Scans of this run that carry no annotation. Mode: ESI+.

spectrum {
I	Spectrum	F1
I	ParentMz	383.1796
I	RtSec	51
Peak m/z|rel_int
120.0816|0.17
144.0661|0.12
162.0744|0.03
166.0872|1.00
167.0891|0.07
218.1010|0.45
219.1050|0.05
261.1459|0.07
363.1757|0.04
381.1796|0.03
}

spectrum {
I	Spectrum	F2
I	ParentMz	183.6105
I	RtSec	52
Peak m/z|rel_int
86.0983|0.77
97.0762|0.09
110.0722|1.00
111.0753|0.10
116.0518|0.14
116.0733|0.46
123.1130|0.11
138.0696|0.19
162.1018|0.13
166.0600|0.37
}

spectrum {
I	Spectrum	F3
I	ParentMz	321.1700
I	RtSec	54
Peak m/z|rel_int
145.0618|0.77
166.0861|0.61
173.1275|1.00
201.1236|0.94
212.1388|0.82
221.0919|0.76
244.1662|0.55
249.1419|0.70
255.1447|0.99
261.1186|0.53
}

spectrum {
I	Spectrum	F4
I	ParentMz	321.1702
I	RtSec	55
Peak m/z|rel_int
117.0672|0.38
145.0638|0.66
166.0869|0.42
173.1253|0.59
175.1180|0.36
201.1230|0.70
249.1477|1.00
255.1465|0.74
302.1736|0.35
321.1721|0.76
}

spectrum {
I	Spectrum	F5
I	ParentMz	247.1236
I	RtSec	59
Peak m/z|rel_int
95.0639|0.02
129.1061|0.03
144.1048|0.03
163.1216|0.03
182.0679|0.03
201.1231|0.44
202.1295|0.06
229.0876|0.03
229.1190|0.09
247.1234|1.00
}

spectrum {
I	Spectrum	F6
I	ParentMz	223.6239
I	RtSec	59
Peak m/z|rel_int
120.0820|0.30
127.0894|0.15
129.1009|0.52
132.0784|0.14
150.0954|0.09
175.0877|0.36
178.0873|1.00
179.0891|0.14
203.0851|0.18
215.1325|0.12
}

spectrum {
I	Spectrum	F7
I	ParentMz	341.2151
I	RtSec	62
Peak m/z|rel_int
120.0802|0.23
129.1009|0.25
164.0828|0.30
166.0869|0.68
195.1116|0.27
227.1036|0.51
230.1133|0.92
324.1602|0.23
339.1679|0.40
341.2181|1.00
}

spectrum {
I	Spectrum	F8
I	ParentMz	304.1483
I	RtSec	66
Peak m/z|rel_int
132.1039|0.64
145.0577|0.36
158.0570|0.32
162.0970|0.39
173.0563|0.50
195.0377|0.41
201.1231|1.00
215.0891|0.30
229.1196|0.56
286.1631|0.42
}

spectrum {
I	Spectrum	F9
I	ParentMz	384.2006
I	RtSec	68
Peak m/z|rel_int
101.0708|0.92
116.0706|0.81
145.0616|0.65
166.0868|0.98
171.0762|0.71
187.1104|0.81
218.1016|1.00
220.1167|0.66
221.0965|0.65
298.1455|0.58
}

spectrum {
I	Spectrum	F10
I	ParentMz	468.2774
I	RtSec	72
Peak m/z|rel_int
197.1680|0.02
225.1597|0.24
226.1674|0.02
242.1862|1.00
243.1907|0.12
}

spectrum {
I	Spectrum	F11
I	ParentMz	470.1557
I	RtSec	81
Peak m/z|rel_int
146.0617|0.03
159.0939|0.02
188.0715|0.88
189.0740|0.08
205.0974|1.00
206.1002|0.13
}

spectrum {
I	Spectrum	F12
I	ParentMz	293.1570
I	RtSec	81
Peak m/z|rel_int
162.0981|0.36
202.1360|0.56
204.1481|0.41
219.1578|1.00
220.1622|0.27
247.1580|0.79
248.1567|0.33
249.1326|0.19
275.1519|0.49
276.1424|0.22
}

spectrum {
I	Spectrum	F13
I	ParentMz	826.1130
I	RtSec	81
Peak m/z|rel_int
188.0710|0.20
189.0737|0.02
205.0972|0.38
206.1003|0.06
540.0064|0.03
622.0274|1.00
623.0302|0.12
}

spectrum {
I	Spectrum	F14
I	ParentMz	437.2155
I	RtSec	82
Peak m/z|rel_int
110.0711|0.08
156.0763|0.20
188.0693|0.08
203.1025|0.25
204.1051|0.03
205.0976|0.07
206.0990|0.02
207.1096|0.03
391.2080|0.02
437.2124|1.00
}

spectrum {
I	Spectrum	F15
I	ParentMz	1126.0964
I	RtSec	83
Peak m/z|rel_int
188.0712|0.57
189.0748|0.09
205.0974|1.00
206.1008|0.15
409.1836|0.17
410.1902|0.05
462.1019|0.02
677.9847|0.02
922.0082|0.25
923.0209|0.06
}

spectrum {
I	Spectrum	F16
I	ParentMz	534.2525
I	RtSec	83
Peak m/z|rel_int
120.0646|0.05
160.0787|0.06
188.0711|0.56
189.0735|0.04
205.0970|1.00
206.1021|0.15
330.1725|0.07
331.1628|0.06
332.2206|0.04
531.3068|0.04
}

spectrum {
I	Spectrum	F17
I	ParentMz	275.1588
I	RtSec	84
Peak m/z|rel_int
86.0989|0.35
106.0456|0.30
128.0932|0.25
128.1097|0.32
169.1418|0.23
173.1285|1.00
203.0455|0.25
203.0800|0.33
213.0140|0.23
259.1413|0.40
}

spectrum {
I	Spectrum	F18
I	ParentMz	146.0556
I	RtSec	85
Peak m/z|rel_int
91.0554|0.03
117.0578|0.05
118.0658|1.00
119.0684|0.07
}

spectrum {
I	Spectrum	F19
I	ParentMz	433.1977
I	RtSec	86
Peak m/z|rel_int
146.0606|0.06
159.0932|0.05
160.0942|0.02
188.0710|1.00
189.0750|0.11
205.0969|0.88
206.0997|0.16
207.1103|0.03
211.1100|0.03
431.2105|0.02
}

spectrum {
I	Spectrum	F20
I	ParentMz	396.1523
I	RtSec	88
Peak m/z|rel_int
118.0644|0.04
188.0709|1.00
189.0762|0.11
191.0714|0.05
205.0980|0.98
206.1023|0.16
235.1199|0.04
358.1957|0.09
375.2097|0.04
394.2340|0.04
}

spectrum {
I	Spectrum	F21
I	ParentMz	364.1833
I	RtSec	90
Peak m/z|rel_int
185.0573|0.04
188.0721|0.93
189.0699|0.06
205.0979|1.00
206.1015|0.12
229.0912|0.04
249.1320|0.05
341.1422|0.04
349.1356|0.11
362.1929|0.05
}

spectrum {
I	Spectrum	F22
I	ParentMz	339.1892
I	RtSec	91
Peak m/z|rel_int
146.0615|0.02
188.0707|0.63
189.0767|0.09
205.0977|1.00
206.1006|0.15
}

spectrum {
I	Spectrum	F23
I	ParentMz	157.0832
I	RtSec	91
Peak m/z|rel_int
98.0977|0.17
157.0850|1.00
}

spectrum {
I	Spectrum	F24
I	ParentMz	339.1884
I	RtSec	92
Peak m/z|rel_int
146.0634|0.03
159.0928|0.03
188.0710|0.77
189.0735|0.08
205.0978|1.00
206.1008|0.14
}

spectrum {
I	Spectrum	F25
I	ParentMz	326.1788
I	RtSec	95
Peak m/z|rel_int
166.0868|0.01
167.1198|0.04
188.0683|0.03
195.1127|0.30
196.1181|0.04
205.0973|0.04
212.1426|0.04
238.1165|0.09
324.1487|0.03
326.1831|1.00
}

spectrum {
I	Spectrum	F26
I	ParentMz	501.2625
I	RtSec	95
Peak m/z|rel_int
157.1361|0.08
185.1268|0.25
203.1033|0.72
205.0977|0.13
283.0913|0.21
299.1729|0.57
300.1209|0.15
317.1455|0.41
441.1971|0.09
501.2670|1.00
}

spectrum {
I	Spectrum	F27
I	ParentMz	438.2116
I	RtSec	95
Peak m/z|rel_int
110.0717|0.28
156.0766|0.82
157.0799|0.08
169.0609|0.03
203.1041|0.13
254.1573|0.03
269.1641|0.08
391.2065|0.06
419.1984|0.04
438.2164|1.00
}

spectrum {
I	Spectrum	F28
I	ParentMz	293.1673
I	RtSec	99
Peak m/z|rel_int
127.0840|0.05
172.1001|0.04
173.0921|0.13
217.1199|0.04
219.1608|0.31
221.1769|0.05
247.1107|0.08
247.1570|0.19
275.1514|0.04
293.1653|1.00
}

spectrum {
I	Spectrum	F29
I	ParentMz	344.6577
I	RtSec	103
Peak m/z|rel_int
106.0500|0.58
169.1323|0.40
197.0947|0.80
199.1085|0.64
201.1249|0.52
211.1050|1.00
227.1177|0.74
229.1222|0.61
284.1386|0.62
335.6566|0.38
}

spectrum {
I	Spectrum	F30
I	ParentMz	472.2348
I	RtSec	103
Peak m/z|rel_int
181.0991|0.17
183.1097|0.09
208.1076|0.19
209.0940|0.19
229.1186|0.17
231.0995|0.07
247.1324|0.13
454.2287|0.37
455.2208|0.13
472.2404|1.00
}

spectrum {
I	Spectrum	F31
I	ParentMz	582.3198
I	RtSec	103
Peak m/z|rel_int
129.1031|0.14
167.0796|0.03
195.0769|0.04
215.1399|0.14
240.1331|0.06
343.2347|0.03
351.1641|0.04
368.1874|0.04
484.2446|0.05
582.3259|1.00
}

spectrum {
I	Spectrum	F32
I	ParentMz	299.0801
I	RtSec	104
Peak m/z|rel_int
97.0271|0.16
136.0623|1.00
137.0646|0.05
157.1307|0.09
166.0637|0.05
166.0849|0.08
250.0927|0.08
268.1007|0.07
297.1577|0.06
299.0807|0.09
}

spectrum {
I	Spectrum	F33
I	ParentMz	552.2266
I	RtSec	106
Peak m/z|rel_int
136.0783|0.18
159.0764|0.05
187.0728|0.15
203.1032|1.00
204.1111|0.09
240.1339|0.06
247.1069|0.05
350.1407|0.09
549.2695|0.06
552.2308|0.15
}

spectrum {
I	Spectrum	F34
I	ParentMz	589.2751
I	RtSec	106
Peak m/z|rel_int
187.1076|0.96
276.1172|0.15
285.1197|0.25
286.1066|0.21
286.1831|0.17
303.1308|0.23
385.1766|0.16
402.1979|0.57
403.1955|0.16
589.2839|1.00
}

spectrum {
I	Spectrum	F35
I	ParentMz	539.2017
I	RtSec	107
Peak m/z|rel_int
108.0454|0.04
126.0536|0.12
168.0659|0.26
169.0697|0.04
228.0858|0.11
267.1109|0.05
318.1177|1.00
319.1187|0.06
320.1219|0.04
521.1964|0.07
}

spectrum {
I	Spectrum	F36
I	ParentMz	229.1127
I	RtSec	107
Peak m/z|rel_int
84.0408|0.06
116.0702|0.44
138.0874|0.07
169.0943|0.10
170.1017|0.06
183.1141|0.78
184.1169|0.18
211.0671|0.05
211.1087|1.00
212.1117|0.16
}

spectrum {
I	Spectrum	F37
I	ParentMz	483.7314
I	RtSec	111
Peak m/z|rel_int
126.0560|0.17
138.0564|0.27
147.1164|0.14
168.0616|0.25
186.0766|0.28
195.1124|0.39
204.0877|1.00
205.0861|0.11
222.0963|0.12
245.1129|0.16
}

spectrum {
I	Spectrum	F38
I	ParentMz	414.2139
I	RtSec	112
Peak m/z|rel_int
110.0725|0.23
156.0784|0.39
173.1281|0.71
187.1420|0.54
198.1317|0.32
215.1415|1.00
226.1177|0.38
296.1906|0.30
339.1645|0.41
414.2157|0.84
}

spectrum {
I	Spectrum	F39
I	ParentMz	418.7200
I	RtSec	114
Peak m/z|rel_int
127.0866|0.72
155.0827|0.90
156.0850|0.17
175.1184|0.20
212.1054|0.18
226.1215|0.42
255.1414|0.27
283.1386|0.27
329.1923|0.26
418.7220|1.00
}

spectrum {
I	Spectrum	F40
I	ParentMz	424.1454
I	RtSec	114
Peak m/z|rel_int
84.0442|0.70
102.0557|0.57
130.0523|1.00
147.0747|0.95
166.0632|0.44
241.0831|0.60
282.1113|0.47
309.1544|0.49
328.1085|0.40
346.1676|0.47
}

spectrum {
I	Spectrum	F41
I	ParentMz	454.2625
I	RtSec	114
Peak m/z|rel_int
129.1043|0.06
136.0662|0.10
180.0797|0.12
215.1395|0.55
216.1385|0.05
240.1310|0.11
254.1475|0.06
286.1418|0.05
307.1437|0.05
454.2656|1.00
}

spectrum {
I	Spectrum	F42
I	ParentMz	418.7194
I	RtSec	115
Peak m/z|rel_int
127.0885|0.65
155.0823|1.00
185.1320|0.42
208.1080|0.49
212.1030|0.30
226.1169|0.77
255.1432|0.50
272.1676|0.31
283.1367|0.56
329.1943|0.56
}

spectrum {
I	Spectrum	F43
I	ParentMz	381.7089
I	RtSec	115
Peak m/z|rel_int
136.0762|1.00
181.0947|0.38
215.1396|0.80
217.0833|0.21
235.0843|0.21
239.1518|0.32
240.1349|0.47
292.1326|0.44
380.1912|0.57
381.7130|0.46
}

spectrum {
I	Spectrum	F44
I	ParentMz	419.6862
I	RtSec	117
Peak m/z|rel_int
86.0981|0.26
157.1333|1.00
185.1299|0.67
186.1326|0.27
196.1114|0.22
226.1209|0.50
264.0982|0.37
299.1709|0.30
345.1773|0.37
373.1717|0.24
}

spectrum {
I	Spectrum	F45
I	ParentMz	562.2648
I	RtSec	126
Peak m/z|rel_int
215.1032|0.11
217.0803|0.05
245.0775|0.15
316.1480|0.05
344.1437|0.13
358.1612|0.10
429.2332|0.05
457.2288|0.08
559.2839|0.06
562.2715|1.00
}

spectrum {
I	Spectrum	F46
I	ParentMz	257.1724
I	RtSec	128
Peak m/z|rel_int
86.0966|1.00
143.1163|0.78
147.1155|0.83
155.0804|0.89
169.1361|0.31
171.1133|0.82
175.1276|0.29
195.1136|0.29
246.1807|0.40
251.1500|0.53
}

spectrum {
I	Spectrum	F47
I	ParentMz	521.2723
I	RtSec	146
Peak m/z|rel_int
110.0742|0.13
201.1239|0.26
217.1198|1.00
229.1178|0.71
242.1854|0.15
245.1128|0.75
246.1183|0.14
314.1654|0.18
358.1628|0.14
521.2721|0.55
}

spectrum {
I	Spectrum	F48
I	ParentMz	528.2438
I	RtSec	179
Peak m/z|rel_int
189.1265|0.32
209.0905|0.32
217.1361|0.70
245.1298|0.44
284.1021|0.39
302.1495|1.00
320.1636|0.51
340.1286|0.62
412.1616|0.30
453.2117|0.71
}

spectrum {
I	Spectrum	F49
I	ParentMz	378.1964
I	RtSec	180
Peak m/z|rel_int
86.0969|0.30
132.1024|0.15
175.0716|0.20
184.1084|0.17
203.0657|0.34
212.1039|0.83
229.1552|1.00
230.1563|0.14
244.1301|0.19
316.1495|0.20
}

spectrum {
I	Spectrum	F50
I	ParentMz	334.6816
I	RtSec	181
Peak m/z|rel_int
86.0967|0.12
167.0817|0.14
184.1095|0.11
195.0782|0.06
201.1234|1.00
202.1277|0.10
212.1037|0.52
229.1214|0.18
229.1538|0.51
309.1485|0.06
}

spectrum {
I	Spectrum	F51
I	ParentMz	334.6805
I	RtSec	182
Peak m/z|rel_int
86.0971|0.08
167.0820|0.10
184.1090|0.07
195.0769|0.08
201.1239|1.00
202.1250|0.12
212.1029|0.31
229.1185|0.08
229.1555|0.42
309.1428|0.06
}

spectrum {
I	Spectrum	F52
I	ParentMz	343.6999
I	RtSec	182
Peak m/z|rel_int
118.0841|0.04
169.1079|0.08
197.1029|0.08
214.1302|0.17
215.1334|0.04
217.1330|0.03
229.1545|1.00
230.1582|0.13
278.1555|0.08
311.1801|0.06
}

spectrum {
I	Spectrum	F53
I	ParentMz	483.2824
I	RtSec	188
Peak m/z|rel_int
148.0619|0.04
183.1497|0.09
211.1438|0.13
215.1396|1.00
216.1425|0.10
229.1568|0.04
308.1966|0.06
316.1841|0.07
391.2313|0.03
421.2771|0.03
}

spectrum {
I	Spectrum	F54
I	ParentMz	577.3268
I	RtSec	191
Peak m/z|rel_int
171.1483|0.38
186.0878|0.88
215.1393|1.00
217.1324|0.43
230.1127|0.68
245.1145|0.73
299.1718|0.39
308.1949|0.37
327.2390|0.58
478.2694|0.36
}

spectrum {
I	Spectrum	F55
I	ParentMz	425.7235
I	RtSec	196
Peak m/z|rel_int
116.0709|0.04
132.0810|0.04
201.1389|0.16
213.0891|0.07
215.1384|0.08
229.1343|0.09
230.1144|1.00
231.1167|0.10
257.1290|0.19
411.2025|0.14
}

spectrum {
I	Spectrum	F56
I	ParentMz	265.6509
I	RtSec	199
Peak m/z|rel_int
86.0957|1.00
127.0873|0.90
128.0889|0.14
132.1008|0.21
149.0695|0.19
155.0779|0.38
217.1361|0.34
256.1460|0.59
262.1293|0.18
262.1497|0.16
}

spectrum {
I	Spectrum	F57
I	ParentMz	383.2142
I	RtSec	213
Peak m/z|rel_int
116.0711|1.00
117.0696|0.19
182.0921|0.20
229.1545|0.53
255.1606|0.56
275.1498|0.19
299.1464|0.15
325.1877|0.23
368.2484|0.35
369.2407|0.13
}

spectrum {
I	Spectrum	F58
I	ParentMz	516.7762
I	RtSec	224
Peak m/z|rel_int
110.0746|0.14
116.0709|1.00
171.0785|0.18
195.1169|0.11
219.0813|0.28
229.1531|0.16
245.1151|0.42
247.0733|0.26
251.1545|0.14
348.2001|0.12
}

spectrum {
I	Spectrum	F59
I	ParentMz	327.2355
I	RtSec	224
Peak m/z|rel_int
158.0916|0.73
166.0837|0.92
175.1153|0.82
176.1248|0.43
223.1054|0.43
267.1246|0.65
267.2054|0.76
268.1926|0.71
283.1540|0.51
310.2103|1.00
}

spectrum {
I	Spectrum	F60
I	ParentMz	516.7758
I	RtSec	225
Peak m/z|rel_int
104.0540|0.07
110.0708|0.10
116.0713|1.00
171.0771|0.21
219.0790|0.31
229.1554|0.31
245.1141|0.20
247.0777|0.19
279.1387|0.07
348.2048|0.12
}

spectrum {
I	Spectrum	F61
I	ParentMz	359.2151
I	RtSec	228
Peak m/z|rel_int
116.0697|0.32
164.0457|0.36
167.0629|0.28
188.0674|0.26
229.1541|1.00
230.1562|0.22
251.1461|0.38
254.2105|0.34
278.1247|0.24
279.1410|0.54
}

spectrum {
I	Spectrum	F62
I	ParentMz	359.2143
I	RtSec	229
Peak m/z|rel_int
116.0579|0.24
116.0729|0.62
166.0620|0.81
217.1330|0.37
229.1564|1.00
251.1350|0.69
279.1437|0.83
280.1405|0.39
345.1506|0.28
357.1428|0.31
}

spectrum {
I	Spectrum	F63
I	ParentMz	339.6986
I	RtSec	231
Peak m/z|rel_int
116.0714|1.00
117.0723|0.05
166.0861|0.11
185.1083|0.15
197.1090|0.06
212.1188|0.46
223.0906|0.07
240.1118|0.07
281.1761|0.05
325.2036|0.11
}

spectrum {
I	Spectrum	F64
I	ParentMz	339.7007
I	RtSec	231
Peak m/z|rel_int
86.0945|0.07
116.0711|1.00
117.0739|0.09
166.0836|0.10
185.1097|0.18
195.0924|0.08
212.1182|0.66
213.1242|0.10
223.0929|0.08
325.1992|0.15
}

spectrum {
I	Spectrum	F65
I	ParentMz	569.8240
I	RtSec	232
Peak m/z|rel_int
171.1503|0.23
199.1431|0.31
213.1610|0.21
229.1516|0.26
230.1145|0.18
244.1334|0.20
245.1131|1.00
312.2310|0.16
342.1814|0.26
358.1955|0.42
}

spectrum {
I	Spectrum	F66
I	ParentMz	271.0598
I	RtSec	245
Peak m/z|rel_int
105.0335|0.03
124.0852|0.02
169.0708|0.03
194.1191|0.03
201.0558|0.02
213.0531|0.02
243.0702|0.04
254.2444|0.03
269.1772|0.03
271.0602|1.00
}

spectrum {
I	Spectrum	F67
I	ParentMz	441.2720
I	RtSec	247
Peak m/z|rel_int
120.0832|0.39
132.1019|1.00
183.1461|0.29
211.1451|0.46
229.1544|0.51
302.1994|0.28
310.2116|0.28
342.1848|0.26
409.2835|0.27
411.3006|0.30
}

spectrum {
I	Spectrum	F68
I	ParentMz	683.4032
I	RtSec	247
Peak m/z|rel_int
183.1495|0.16
211.1452|0.28
229.1585|0.23
245.1250|0.25
271.1418|0.18
279.1729|0.18
376.2237|0.20
473.2751|1.00
474.2748|0.19
683.4092|0.60
}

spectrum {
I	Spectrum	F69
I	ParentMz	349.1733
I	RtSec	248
Peak m/z|rel_int
105.0702|0.09
120.0840|0.29
156.1110|0.13
166.0862|1.00
181.1176|0.10
195.1191|0.09
263.1450|0.09
286.1572|0.10
290.6858|0.12
347.2399|0.13
}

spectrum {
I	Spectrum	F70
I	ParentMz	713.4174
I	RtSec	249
Peak m/z|rel_int
217.1350|0.16
241.1550|0.15
245.1280|0.15
274.1203|0.29
344.1786|0.19
359.2075|0.21
387.2061|0.15
473.2760|1.00
474.2760|0.23
713.4202|0.46
}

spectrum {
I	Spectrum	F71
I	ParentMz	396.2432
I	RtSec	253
Peak m/z|rel_int
183.1521|0.11
185.1097|0.11
212.1201|0.50
213.1229|0.11
223.0851|0.15
229.1545|1.00
230.1586|0.29
325.2047|0.14
326.2031|0.10
353.1950|0.53
}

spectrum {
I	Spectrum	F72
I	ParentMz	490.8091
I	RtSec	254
Peak m/z|rel_int
120.0785|0.45
132.0995|0.34
183.1498|0.41
211.1454|0.55
229.1545|0.39
310.2099|1.00
311.2195|0.38
342.1805|0.32
409.2859|0.81
473.2785|0.72
}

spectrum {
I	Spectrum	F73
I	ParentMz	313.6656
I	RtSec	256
Peak m/z|rel_int
116.0717|0.75
178.0618|0.20
203.0689|0.14
206.0590|0.22
221.1936|0.12
273.0871|0.11
273.1360|1.00
274.1325|0.24
301.1337|0.57
302.1330|0.30
}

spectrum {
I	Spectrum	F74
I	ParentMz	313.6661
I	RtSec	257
Peak m/z|rel_int
116.0710|0.46
160.0505|0.14
178.0618|0.14
183.1518|0.15
206.0569|0.28
211.1450|0.14
273.1346|1.00
274.1383|0.12
301.1282|0.48
302.1306|0.12
}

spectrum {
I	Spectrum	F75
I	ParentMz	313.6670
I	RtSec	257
Peak m/z|rel_int
116.0705|0.55
117.0747|0.05
160.0504|0.15
183.1540|0.07
188.0484|0.14
206.0556|0.24
273.1349|1.00
274.1391|0.16
301.1313|0.33
302.1389|0.06
}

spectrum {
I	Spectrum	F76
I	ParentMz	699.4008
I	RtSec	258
Peak m/z|rel_int
229.1504|0.07
230.1095|0.07
230.1631|0.07
245.1222|0.12
246.1276|0.08
376.1803|0.07
376.2181|0.11
473.2751|1.00
474.2751|0.25
699.4094|0.10
}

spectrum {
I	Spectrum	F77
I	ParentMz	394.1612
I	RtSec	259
Peak m/z|rel_int
258.1320|0.13
273.1298|0.10
280.1945|0.09
292.1397|0.11
295.1934|0.11
304.1373|0.24
306.1389|0.09
316.1306|0.13
334.1424|0.20
394.1668|1.00
}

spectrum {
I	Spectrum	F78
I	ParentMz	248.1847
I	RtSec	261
Peak m/z|rel_int
88.0392|0.16
90.0641|0.20
107.0877|0.34
117.0974|0.17
117.1449|0.11
131.0679|0.12
135.1024|0.92
158.1167|1.00
208.9958|0.12
226.0694|0.12
}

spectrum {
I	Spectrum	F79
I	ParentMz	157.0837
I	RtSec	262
Peak m/z|rel_int
157.0844|1.00
}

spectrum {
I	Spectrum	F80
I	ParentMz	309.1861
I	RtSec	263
Peak m/z|rel_int
98.0653|0.04
136.0755|0.31
139.0768|0.05
157.1109|0.04
165.0569|0.22
182.0809|1.00
262.1637|0.05
262.1815|0.08
265.1538|0.04
290.1476|0.04
}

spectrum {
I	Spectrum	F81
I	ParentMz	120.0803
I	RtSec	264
Peak m/z|rel_int
89.0581|0.44
103.0235|0.16
103.0574|0.24
103.0790|0.27
120.0794|1.00
}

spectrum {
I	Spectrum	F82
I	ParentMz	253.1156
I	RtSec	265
Peak m/z|rel_int
121.0995|0.16
175.1295|0.15
176.1191|0.13
195.1387|0.18
206.1413|0.11
207.1107|1.00
208.1267|0.28
237.1318|0.11
245.0738|0.10
253.1185|0.61
}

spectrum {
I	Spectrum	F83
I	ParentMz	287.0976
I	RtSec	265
Peak m/z|rel_int
120.0817|0.31
153.0919|0.12
184.1555|0.13
187.0780|0.14
223.0982|0.16
227.1428|0.13
241.1015|0.36
254.1402|0.15
285.2591|0.13
287.1010|1.00
}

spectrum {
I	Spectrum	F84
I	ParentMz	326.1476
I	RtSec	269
Peak m/z|rel_int
124.0789|0.37
131.0873|0.34
133.0788|0.43
185.0726|1.00
188.0740|0.34
213.0663|0.73
231.0508|0.43
244.1229|0.47
271.1212|0.38
324.1831|0.35
}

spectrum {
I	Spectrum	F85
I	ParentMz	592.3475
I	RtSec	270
Peak m/z|rel_int
132.1034|0.13
183.1467|0.15
217.1328|0.17
245.1308|0.16
302.1501|0.16
310.2115|0.13
376.2223|0.17
473.2761|1.00
474.2792|0.26
512.2806|0.16
}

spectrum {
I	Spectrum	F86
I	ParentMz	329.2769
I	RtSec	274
Peak m/z|rel_int
84.0837|0.04
130.0869|0.09
147.1161|0.10
175.1087|0.02
183.1745|0.04
246.1117|0.03
270.1140|0.03
283.2171|0.02
311.2610|0.03
329.2810|1.00
}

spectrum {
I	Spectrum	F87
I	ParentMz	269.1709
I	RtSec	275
Peak m/z|rel_int
93.0675|0.09
121.0844|0.07
173.1009|0.06
192.1013|0.03
193.1279|0.05
209.1129|0.04
214.1090|0.05
251.1358|0.06
251.1776|0.04
269.1676|1.00
}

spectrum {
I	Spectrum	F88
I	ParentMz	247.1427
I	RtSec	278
Peak m/z|rel_int
109.1054|0.05
117.0717|0.05
145.0767|0.06
159.0903|0.07
169.1676|0.07
201.1348|0.13
202.1391|0.09
211.1679|0.05
228.0188|0.05
247.1450|1.00
}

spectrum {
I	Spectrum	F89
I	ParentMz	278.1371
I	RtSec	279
Peak m/z|rel_int
125.1025|0.22
163.0434|0.14
166.0890|1.00
167.0879|0.24
171.0406|0.14
183.0109|0.14
189.0935|0.18
232.1355|0.36
260.1321|0.36
261.9353|0.17
}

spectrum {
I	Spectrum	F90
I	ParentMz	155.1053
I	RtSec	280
Peak m/z|rel_int
93.0662|0.06
95.0471|0.20
96.0867|0.12
99.0461|0.12
109.0998|0.98
110.0939|0.11
111.0755|0.20
137.0958|1.00
138.0987|0.31
155.1060|0.82
}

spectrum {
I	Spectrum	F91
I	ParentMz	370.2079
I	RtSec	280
Peak m/z|rel_int
86.0961|0.07
188.0453|0.07
206.0518|0.10
211.1434|0.07
229.1552|1.00
230.1578|0.14
273.1352|0.69
274.1407|0.07
301.1293|0.49
302.1357|0.07
}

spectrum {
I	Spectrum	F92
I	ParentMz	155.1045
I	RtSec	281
Peak m/z|rel_int
95.0852|0.05
109.1026|1.00
110.0770|0.03
110.1129|0.11
137.0573|0.07
137.0969|0.27
155.1042|0.70
}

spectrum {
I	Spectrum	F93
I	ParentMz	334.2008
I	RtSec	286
Peak m/z|rel_int
83.0871|0.30
165.0102|0.20
182.0809|1.00
217.1237|0.24
234.1448|0.45
243.1278|0.23
271.2039|0.22
288.1909|0.21
315.1927|0.31
334.1967|0.64
}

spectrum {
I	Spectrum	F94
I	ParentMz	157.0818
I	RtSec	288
Peak m/z|rel_int
97.1035|0.89
111.0385|0.93
133.9759|1.00
139.1118|0.75
}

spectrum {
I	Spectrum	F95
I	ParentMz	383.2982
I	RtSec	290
Peak m/z|rel_int
125.0664|0.07
139.1136|0.09
173.1301|0.07
227.1245|0.08
259.1327|0.09
265.1753|0.07
311.1762|0.07
366.2753|0.08
381.1922|0.07
383.2999|1.00
}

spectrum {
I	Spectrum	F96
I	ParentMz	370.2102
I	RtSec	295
Peak m/z|rel_int
132.1028|0.10
158.0929|0.07
183.1492|0.08
194.9673|0.08
206.0623|0.08
211.1472|0.12
229.1536|1.00
230.1505|0.14
273.1332|0.10
301.1257|0.21
}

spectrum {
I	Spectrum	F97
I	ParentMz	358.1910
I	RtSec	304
Peak m/z|rel_int
109.1026|0.82
132.0971|0.78
148.1149|0.84
153.1230|1.00
223.1090|0.74
243.1332|0.74
273.1550|0.87
297.1462|0.79
302.2159|0.85
315.1541|0.81
}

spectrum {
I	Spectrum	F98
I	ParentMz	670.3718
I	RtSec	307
Peak m/z|rel_int
120.0821|0.18
245.1255|0.13
279.1712|0.14
295.1652|1.00
296.1666|0.24
376.2250|0.24
473.2718|0.86
474.2755|0.64
539.2834|0.27
670.3763|0.69
}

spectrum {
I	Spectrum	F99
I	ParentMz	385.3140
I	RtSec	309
Peak m/z|rel_int
106.0523|0.06
132.1005|0.06
137.0253|0.06
158.0918|0.10
175.1201|0.08
182.0954|0.09
235.1265|0.06
269.1522|0.06
383.1682|0.08
385.3174|1.00
}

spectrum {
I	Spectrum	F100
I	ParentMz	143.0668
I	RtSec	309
Peak m/z|rel_int
75.0260|0.13
115.9636|0.16
143.0669|1.00
}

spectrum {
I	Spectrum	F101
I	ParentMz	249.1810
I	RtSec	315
Peak m/z|rel_int
123.0847|0.14
129.0994|0.12
204.0979|0.08
206.1138|0.10
249.1828|1.00
}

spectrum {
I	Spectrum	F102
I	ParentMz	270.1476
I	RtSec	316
Peak m/z|rel_int
95.0880|0.13
105.0637|0.11
197.1365|0.11
208.1120|0.14
221.0284|0.10
224.1493|1.00
227.0645|0.14
235.1977|0.14
255.1135|0.11
270.1475|0.95
}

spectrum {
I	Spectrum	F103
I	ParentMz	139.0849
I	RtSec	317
Peak m/z|rel_int
93.0629|0.20
103.0678|0.08
121.0752|0.12
139.0868|1.00
}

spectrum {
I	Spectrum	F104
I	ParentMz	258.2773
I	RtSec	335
Peak m/z|rel_int
83.0742|0.08
109.0995|0.05
121.0822|0.06
153.0951|0.06
163.1020|0.07
183.0817|0.05
197.1355|0.08
223.1316|0.05
236.0748|0.06
258.2806|1.00
}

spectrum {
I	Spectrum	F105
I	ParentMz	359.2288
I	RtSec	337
Peak m/z|rel_int
157.1007|0.16
159.0918|0.18
188.0705|1.00
205.1004|0.88
206.0962|0.24
225.1009|0.16
289.9419|0.16
313.2330|0.29
357.1417|0.16
359.2291|0.56
}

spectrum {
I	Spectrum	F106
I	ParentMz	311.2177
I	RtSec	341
Peak m/z|rel_int
151.1436|0.12
165.1364|0.08
198.0280|0.10
225.2173|0.07
226.2194|0.08
277.2144|0.10
293.2021|0.08
295.2329|0.11
309.2499|0.08
311.2163|1.00
}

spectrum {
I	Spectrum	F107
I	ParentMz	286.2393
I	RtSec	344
Peak m/z|rel_int
86.0980|0.32
132.0997|1.00
211.0793|0.19
227.1251|0.19
240.2434|0.15
247.1393|0.14
251.1612|0.11
267.1361|0.10
268.2140|0.18
286.2413|0.10
}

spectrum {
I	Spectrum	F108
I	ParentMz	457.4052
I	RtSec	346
Peak m/z|rel_int
116.0719|0.06
124.1227|0.02
158.0808|0.05
247.2438|0.02
282.2832|0.02
354.3332|0.02
380.3185|0.06
398.3201|0.12
399.3169|0.04
457.3989|1.00
}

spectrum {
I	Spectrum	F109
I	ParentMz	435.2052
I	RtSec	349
Peak m/z|rel_int
115.0773|0.08
179.1115|0.09
226.1750|0.08
307.2160|0.09
321.1444|0.97
322.1483|0.22
333.2089|0.07
387.1582|0.12
415.3380|0.09
435.2113|1.00
}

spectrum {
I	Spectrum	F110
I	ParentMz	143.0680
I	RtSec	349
Peak m/z|rel_int
97.0618|0.09
102.0626|0.05
143.0697|1.00
}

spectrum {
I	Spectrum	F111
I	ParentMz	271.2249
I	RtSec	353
Peak m/z|rel_int
95.0890|0.15
97.1003|0.20
99.0840|0.13
139.1182|0.11
162.1358|0.14
235.2136|0.11
237.1492|0.14
253.1481|0.13
253.2177|0.17
271.2239|1.00
}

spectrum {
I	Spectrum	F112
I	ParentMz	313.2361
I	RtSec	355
Peak m/z|rel_int
95.0866|0.06
98.9228|0.06
98.9836|0.09
153.1307|0.05
169.0842|0.07
171.1048|0.07
207.2110|0.09
251.2081|0.06
267.2218|0.15
313.2344|1.00
}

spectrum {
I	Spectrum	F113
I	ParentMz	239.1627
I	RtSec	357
Peak m/z|rel_int
85.1004|0.02
95.0803|0.02
118.0628|0.03
122.1098|0.02
127.1087|0.03
177.0896|0.02
179.1047|0.02
220.2206|0.02
221.1149|0.02
239.1642|1.00
}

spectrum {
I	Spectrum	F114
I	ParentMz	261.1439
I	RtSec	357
Peak m/z|rel_int
107.0880|0.09
187.1404|0.13
198.1411|0.05
237.1483|0.11
259.0854|0.09
261.1418|1.00
}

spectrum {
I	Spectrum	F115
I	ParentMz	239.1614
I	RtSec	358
Peak m/z|rel_int
123.0783|0.02
147.1156|0.02
181.1261|0.05
193.0883|0.03
195.1260|0.02
219.8668|0.02
239.1640|1.00
}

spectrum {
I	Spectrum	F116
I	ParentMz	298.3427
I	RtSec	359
Peak m/z|rel_int
99.0480|0.27
111.1080|0.30
186.2251|0.26
239.1604|1.00
240.0816|0.25
241.2073|0.40
257.1528|0.33
257.2271|0.23
279.1987|0.27
280.2348|0.27
}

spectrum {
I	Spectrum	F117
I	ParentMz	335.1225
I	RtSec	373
Peak m/z|rel_int
123.1235|0.06
193.0841|0.06
195.1246|0.06
211.2044|0.07
253.2235|0.06
275.2353|0.05
326.7814|0.06
333.2133|0.10
333.3348|0.21
335.1241|1.00
}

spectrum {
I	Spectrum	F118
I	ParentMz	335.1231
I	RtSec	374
Peak m/z|rel_int
83.0209|0.05
92.0558|0.04
115.0759|0.04
191.1131|0.04
295.1754|0.05
311.1852|0.05
313.1790|0.04
319.2690|0.04
333.3383|0.11
335.1258|1.00
}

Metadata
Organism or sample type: Staphylococcus aureus
MS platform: maXis
Preparation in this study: Mouse samples and SA113 culture extracts (EtOAc/CHCl3 or MeOH) analysed by LC-MS on a maXis qTOF instrument.
Extract: methanol
Strain: SA113
Study: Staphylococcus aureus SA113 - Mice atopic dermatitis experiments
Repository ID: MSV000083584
